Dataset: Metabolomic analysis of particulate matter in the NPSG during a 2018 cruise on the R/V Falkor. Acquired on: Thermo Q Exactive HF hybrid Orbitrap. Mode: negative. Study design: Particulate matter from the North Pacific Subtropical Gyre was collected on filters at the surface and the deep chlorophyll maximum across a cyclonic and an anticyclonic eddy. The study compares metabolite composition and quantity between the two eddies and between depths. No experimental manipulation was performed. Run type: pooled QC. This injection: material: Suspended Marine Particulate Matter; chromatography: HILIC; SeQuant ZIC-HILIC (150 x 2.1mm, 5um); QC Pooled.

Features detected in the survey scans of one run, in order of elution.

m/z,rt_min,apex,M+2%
125.899,6.30,1.0e5,-
185.154,6.30,1.0e5,-
95.024,6.30,8.7e4,-
161.081,6.32,3.7e5,-
60.957,6.35,2.6e5,-
99.019,6.35,9.4e4,-
68.013,6.36,3.0e5,-
60.974,6.36,1.6e5,-
168.004,6.36,7.5e4,-
239.140,6.38,1.4e5,-
194.905,6.38,1.3e5,-
278.133,6.39,1.5e5,-
119.034,6.39,1.4e5,-
61.027,6.41,3.2e5,-
61.009,6.41,1.8e5,-
60.979,6.41,1.6e5,-
257.103,6.41,1.6e5,-
287.114,6.42,1.3e5,-
80.011,6.45,1.1e5,-
229.144,6.45,1.0e5,-
130.040,6.47,2.8e5,-
107.043,6.47,2.8e5,-
61.027,6.47,2.7e5,-
60.974,6.47,1.9e5,-
199.097,6.47,9.0e4,-
125.035,6.48,1.8e5,-
96.056,6.48,1.6e5,-
185.154,6.48,1.1e5,-
96.008,6.48,8.8e4,-
219.087,6.50,3.6e5,-
229.108,6.50,1.3e5,-
241.108,6.50,1.2e5,-
173.957,6.50,1.1e5,-
101.034,6.52,7.3e4,-
82.029,6.53,4.2e5,-
138.066,6.53,3.0e5,-
95.024,6.53,1.8e5,-
114.019,6.53,1.6e5,-
99.019,6.53,1.5e5,-
93.008,6.53,1.4e5,-
75.008,6.55,1.5e5,-
168.004,6.55,1.2e5,-
60.975,6.56,1.7e5,-
235.082,6.56,1.2e5,-
137.940,6.58,1.3e5,-
217.072,6.58,1.1e5,-
170.996,6.58,1.0e5,-
173.045,6.59,5.1e5,-
116.071,6.59,2.2e5,-
178.071,6.59,2.0e5,-
375.203,6.59,1.4e5,-
213.073,6.59,1.0e5,-
100.039,6.61,1.6e5,-
220.179,6.61,8.3e4,-
183.067,6.62,5.9e4,-
144.056,6.64,1.6e5,-
108.019,6.64,1.3e5,-
134.071,6.64,1.1e5,-
172.062,6.64,1.0e5,-
155.070,6.65,1.1e5,-
162.066,6.69,1.8e5,-
132.983,6.70,3.9e5,-
130.086,6.70,9.8e4,-
562.875,6.72,1.0e5,-
229.144,6.72,9.8e4,-
275.150,6.72,8.1e4,-
290.133,6.72,6.7e4,-
147.066,6.73,2.2e5,-
131.083,6.73,1.1e5,-
108.056,6.73,1.1e5,-
166.050,6.73,1.0e5,-
96.984,6.73,9.1e4,-
227.201,6.73,8.9e4,-
256.236,6.75,1.2e5,-
136.076,6.78,8.8e4,-
198.956,6.78,8.6e4,-
161.045,6.78,7.8e4,-
60.870,6.79,4.7e5,-
307.140,6.79,1.5e5,-
173.957,6.79,1.4e5,-
103.039,6.79,9.1e4,-
61.002,6.81,5.1e5,-
111.044,6.81,7.6e4,-
100.039,6.82,1.4e5,-
102.055,6.84,1.3e5,-
101.034,6.84,7.7e4,-
61.027,6.85,2.5e5,-
61.009,6.85,1.6e5,-
284.268,6.85,1.3e5,-
267.074,6.85,1.2e5,-
117.091,6.87,7.8e4,-
80.011,6.88,1.2e5,-
239.140,6.88,1.0e5,-
151.062,6.95,1.6e5,-
229.144,6.95,1.2e5,-
136.076,6.95,7.8e4,-
217.072,6.95,7.6e4,-
227.311,6.96,2.0e5,-
68.013,6.98,5.3e5,-
95.024,6.98,3.4e5,-
118.040,6.98,2.7e5,-
201.113,6.98,1.4e5,-
157.015,6.98,1.4e5,-
171.138,6.98,1.3e5,-
562.874,6.99,1.5e5,-
126.997,7.02,5.6e5,-
157.051,7.04,4.7e5,-
110.035,7.04,2.8e5,-
165.019,7.04,2.1e5,-
198.078,7.04,2.1e5,-
108.056,7.04,1.9e5,-
187.061,7.04,1.6e5,-
111.019,7.04,1.6e5,-
105.045,7.05,5.6e5,-
130.040,7.05,5.3e5,-
136.051,7.05,5.3e5,-
134.035,7.05,5.2e5,-
121.051,7.05,5.0e5,-
131.035,7.05,4.7e5,-
171.067,7.05,4.7e5,-
122.035,7.05,4.0e5,-
118.040,7.05,3.9e5,-
186.078,7.05,3.9e5,-
150.066,7.05,3.8e5,-
159.066,7.05,3.8e5,-
133.051,7.05,3.7e5,-
163.062,7.05,3.6e5,-
107.024,7.05,3.0e5,-
144.056,7.05,2.5e5,-
162.066,7.05,2.3e5,-
146.071,7.05,2.2e5,-
93.008,7.05,2.0e5,-
149.046,7.05,1.8e5,-
116.024,7.05,1.7e5,-
160.051,7.05,1.7e5,-
172.062,7.05,1.7e5,-
114.018,7.05,1.6e5,-
125.035,7.05,1.5e5,-
96.008,7.05,1.4e5,-
148.961,7.05,8.6e4,-
173.957,7.05,7.4e4,-
61.009,7.07,1.8e5,-
229.108,7.07,1.7e5,-
101.034,7.09,1.1e5,-
166.050,7.09,8.7e4,-
123.055,7.10,5.5e5,-
65.997,7.10,4.5e5,-
107.043,7.10,4.1e5,-
111.055,7.10,3.7e5,-
147.067,7.10,3.3e5,-
138.066,7.10,3.3e5,-
189.077,7.10,2.9e5,-
175.061,7.10,2.8e5,-
108.019,7.10,2.1e5,-
97.040,7.10,2.0e5,-
152.046,7.10,1.6e5,-
100.039,7.10,1.0e5,-
170.996,7.10,9.5e4,-
284.268,7.12,7.8e4,-
115.075,7.15,3.0e5,-
139.016,7.15,9.6e4,-
61.017,7.16,4.7e5,-
80.011,7.19,1.2e5,-
335.172,7.21,1.2e5,-
275.114,7.21,1.1e5,-
307.140,7.21,1.1e5,-
227.308,7.24,1.9e5,-
155.999,7.24,1.3e5,-
213.073,7.24,9.5e4,-
125.899,7.24,8.3e4,-
317.161,7.28,1.2e5,-
78.918,7.28,1.1e5,-
99.019,7.30,1.9e5,-
111.019,7.30,1.6e5,-
101.034,7.30,7.5e4,-
60.957,7.32,2.3e5,-
61.036,7.32,2.2e5,-
257.103,7.32,1.3e5,-
61.027,7.33,3.1e5,-
60.978,7.33,1.3e5,-
346.872,7.33,1.1e5,-
229.108,7.33,9.4e4,-
80.964,7.36,4.0e5,-
129.091,7.36,1.2e5,-
89.023,7.36,9.6e4,-
256.947,7.38,9.6e4,-
198.955,7.38,9.2e4,-
128.034,7.39,2.2e5,-
60.979,7.39,1.5e5,-
191.093,7.39,1.1e5,-
103.998,7.39,9.3e4,-
105.935,7.41,1.8e5,-
227.311,7.42,1.6e5,-
180.957,7.45,1.4e5,-
66.009,7.47,5.6e5,-
157.051,7.47,5.5e5,-
118.040,7.47,5.3e5,-
147.067,7.47,5.0e5,-
175.062,7.47,4.8e5,-
123.055,7.47,4.8e5,-
133.051,7.47,4.5e5,-
163.062,7.47,4.2e5,-
159.066,7.47,4.0e5,-
124.050,7.47,3.9e5,-
144.056,7.47,3.7e5,-
173.082,7.47,3.3e5,-
189.077,7.47,3.0e5,-
108.019,7.47,2.7e5,-
96.056,7.47,2.6e5,-
146.071,7.47,2.2e5,-
97.039,7.47,2.2e5,-
93.008,7.47,1.9e5,-
133.040,7.47,1.8e5,-
562.874,7.47,1.8e5,-
134.071,7.47,1.6e5,-
111.019,7.47,1.6e5,-
335.172,7.47,1.3e5,-
162.078,7.47,1.1e5,-
96.008,7.47,7.4e4,-
115.039,7.48,1.2e5,-
102.055,7.48,8.9e4,-
61.036,7.50,2.0e5,-
60.973,7.50,1.7e5,-
61.009,7.50,1.5e5,-
263.114,7.50,1.3e5,-
153.039,7.52,5.4e5,-
133.015,7.52,2.0e5,-
190.022,7.52,1.0e5,-
214.080,7.52,6.5e4,-
61.027,7.53,2.4e5,-
217.072,7.53,9.0e4,-
129.018,7.55,2.1e5,-
143.070,7.55,2.0e5,-
60.974,7.55,1.6e5,-
119.034,7.55,8.7e4,-
192.972,7.55,7.0e4,-
249.098,7.58,7.2e4,-
155.070,7.59,8.3e4,-
60.870,7.61,5.2e5,-
89.023,7.62,1.0e5,-
125.899,7.64,9.7e4,-
191.975,7.65,8.2e4,-
150.066,7.67,4.9e5,-
81.045,7.67,4.1e5,-
122.035,7.67,3.8e5,-
173.082,7.67,2.9e5,-
98.024,7.67,2.7e5,-
135.944,7.67,2.6e5,-
97.040,7.67,1.9e5,-
307.140,7.67,1.4e5,-
80.011,7.67,1.2e5,-
60.870,7.69,4.7e5,-
61.017,7.69,4.3e5,-
101.023,7.70,9.9e4,-
76.990,7.73,4.7e5,-
135.944,7.73,3.3e5,-
61.027,7.73,2.2e5,-
102.055,7.73,1.1e5,-
82.040,7.75,4.5e5,-
123.901,7.75,3.0e5,-
227.311,7.75,1.7e5,-
293.176,7.76,1.1e5,-
82.029,7.78,3.4e5,-
190.974,7.78,2.6e5,-
140.965,7.79,3.0e5,-
125.035,7.79,8.4e4,-
172.976,7.81,2.0e5,-
100.039,7.81,1.2e5,-
117.091,7.81,1.1e5,-
60.974,7.82,1.7e5,-
213.149,7.82,1.3e5,-
191.975,7.82,1.3e5,-
171.138,7.82,1.3e5,-
60.870,7.84,4.6e5,-
110.035,7.85,1.7e5,-
122.035,7.85,1.6e5,-
192.972,7.85,1.1e5,-
96.055,7.85,1.1e5,-
95.024,7.87,1.6e5,-
191.093,7.87,1.2e5,-
147.067,7.88,1.3e5,-
60.974,7.90,1.7e5,-
61.027,7.93,2.8e5,-
256.947,7.93,1.6e5,-
119.034,7.99,1.2e5,-
252.884,8.01,3.9e5,-
129.091,8.01,1.4e5,-
254.882,8.02,4.4e5,-
61.002,8.02,4.1e5,-
61.003,8.02,2.6e5,-
134.960,8.02,2.5e5,-
178.843,8.02,1.4e5,-
171.847,8.04,1.9e5,-
273.098,8.04,1.6e5,-
61.998,8.05,1.9e5,-
263.114,8.05,1.5e5,-
227.311,8.05,1.5e5,-
217.108,8.05,1.3e5,-
93.008,8.05,1.1e5,-
60.947,8.07,3.1e5,-
163.062,8.07,2.6e5,-
107.024,8.07,2.6e5,-
218.896,8.07,2.1e5,-
155.999,8.07,1.6e5,-
189.077,8.07,1.2e5,-
107.043,8.10,3.1e5,-
220.767,8.10,2.6e5,-
162.840,8.10,2.1e5,-
162.066,8.10,1.9e5,-
90.009,8.10,1.4e5,-
273.135,8.10,1.2e5,-
127.039,8.11,1.8e5,-
306.678,8.14,2.3e5,-
227.307,8.14,2.1e5,-
243.124,8.14,1.2e5,-
180.841,8.14,1.2e5,-
299.685,8.16,4.5e5,-
60.957,8.16,2.9e5,-
298.686,8.16,2.8e5,-
158.844,8.16,2.6e5,-
300.684,8.16,1.5e5,-
258.814,8.17,1.8e5,-
196.897,8.17,1.3e5,-
148.051,8.19,4.6e5,-
171.067,8.19,4.6e5,-
160.842,8.19,4.5e5,-
131.035,8.19,4.4e5,-
130.040,8.19,4.3e5,-
118.040,8.19,3.7e5,-
133.051,8.19,3.5e5,-
177.077,8.19,1.8e5,-
263.114,8.19,1.8e5,-
146.071,8.19,1.8e5,-
189.077,8.19,1.4e5,-
200.823,8.19,1.4e5,-
190.073,8.19,1.1e5,-
390.822,8.21,4.5e5,-
202.821,8.21,8.7e4,-
178.844,8.22,1.0e5,-
61.017,8.24,3.7e5,-
134.035,8.25,3.7e5,-
157.051,8.25,3.0e5,-
65.997,8.25,2.7e5,-
147.067,8.25,2.6e5,-
98.024,8.25,2.0e5,-
60.974,8.25,1.5e5,-
93.008,8.25,1.5e5,-
145.051,8.27,5.2e5,-
92.024,8.27,4.7e5,-
82.029,8.27,4.4e5,-
65.013,8.27,4.0e5,-
136.051,8.27,3.3e5,-
61.009,8.27,1.9e5,-
138.066,8.27,1.9e5,-
198.078,8.27,1.2e5,-
307.678,8.28,2.2e5,-
221.895,8.28,1.5e5,-
187.097,8.31,1.4e5,-
237.124,8.33,1.4e5,-
75.008,8.36,1.9e5,-
300.684,8.36,1.6e5,-
108.019,8.36,1.4e5,-
61.027,8.37,3.0e5,-
304.681,8.37,2.9e5,-
201.113,8.37,1.6e5,-
273.135,8.37,9.9e4,-
308.677,8.37,9.8e4,-
167.851,8.39,4.0e5,-
394.817,8.39,2.2e5,-
61.009,8.39,1.6e5,-
302.683,8.40,2.7e5,-
389.670,8.40,7.4e4,-
227.309,8.42,2.1e5,-
74.024,8.42,1.2e5,-
80.011,8.44,1.1e5,-
97.065,8.44,8.7e4,-
227.304,8.45,1.3e5,-
155.999,8.47,1.2e5,-
111.055,8.48,3.8e5,-
81.045,8.48,3.6e5,-
65.997,8.48,3.2e5,-
95.024,8.48,2.2e5,-
177.077,8.48,2.1e5,-
114.019,8.48,1.7e5,-
99.019,8.48,1.4e5,-
201.077,8.48,1.4e5,-
97.040,8.48,1.4e5,-
134.071,8.48,1.1e5,-
157.051,8.50,3.4e5,-
187.061,8.50,1.5e5,-
172.976,8.50,1.1e5,-
105.045,8.53,4.8e5,-
123.055,8.53,3.4e5,-
94.913,8.53,3.1e5,-
159.066,8.53,3.1e5,-
90.009,8.53,2.5e5,-
162.066,8.53,1.8e5,-
198.078,8.53,1.7e5,-
185.082,8.53,1.3e5,-
127.039,8.53,1.2e5,-
